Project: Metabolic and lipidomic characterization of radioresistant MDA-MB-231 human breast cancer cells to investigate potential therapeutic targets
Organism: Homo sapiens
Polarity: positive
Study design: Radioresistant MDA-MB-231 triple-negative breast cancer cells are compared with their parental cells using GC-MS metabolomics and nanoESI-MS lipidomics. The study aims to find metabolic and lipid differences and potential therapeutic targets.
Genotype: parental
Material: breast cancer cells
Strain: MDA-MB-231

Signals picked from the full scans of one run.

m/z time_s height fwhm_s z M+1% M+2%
803.2 106 7.0e4 0 - - -
788.2 106 8.0e4 12 - - -
761.0 106 7.5e4 1 - - -
784.9 106 3.7e4 3 - - -
1011.3 106 1.2e5 5 - - -
578.5 106 3.6e4 7 - - -
802.5 106 7.1e4 4 - - -
800.4 106 4.1e4 1 - - -
760.7 107 1.0e5 2 - - -
787.9 107 8.3e4 15 - - -
787.1 107 1.2e5 9 - - -
732.5 107 6.9e4 9 - - -
803.2 107 7.4e4 5 - - -
761.5 107 5.9e4 5 - - -
563.1 107 5.1e4 9 - - -
720.4 107 4.2e4 7 - - -
594.9 107 3.7e4 7 - - -
1011.8 107 7.5e4 2 - - -
819.1 108 5.4e4 10 - - -
786.0 108 6.0e4 2 - - -
761.2 108 4.5e4 3 - - -
746.6 108 4.1e4 3 - - -
784.5 108 4.1e4 2 - - -
733.5 108 3.5e4 4 - - -
782.6 108 3.7e4 6 1 61 -
786.7 109 1.3e5 6 - - -
788.4 109 5.9e4 2 - - -
563.3 109 4.3e4 1 - - -
1009.2 109 3.9e4 7 - - -
1013.5 109 5.1e4 7 - - -
1010.6 109 5.0e4 3 - - -
1011.1 109 1.1e5 2 1 87 -
800.3 109 4.0e4 1 - - -
758.7 109 3.8e4 8 - - -
819.4 109 5.0e4 6 1 68 -
782.6 109 4.1e4 5 - - -
762.0 109 3.9e4 2 1 41 23
761.6 109 5.8e4 5 - - -
507.6 109 4.8e4 9 - - -
784.8 109 4.3e4 6 - - -
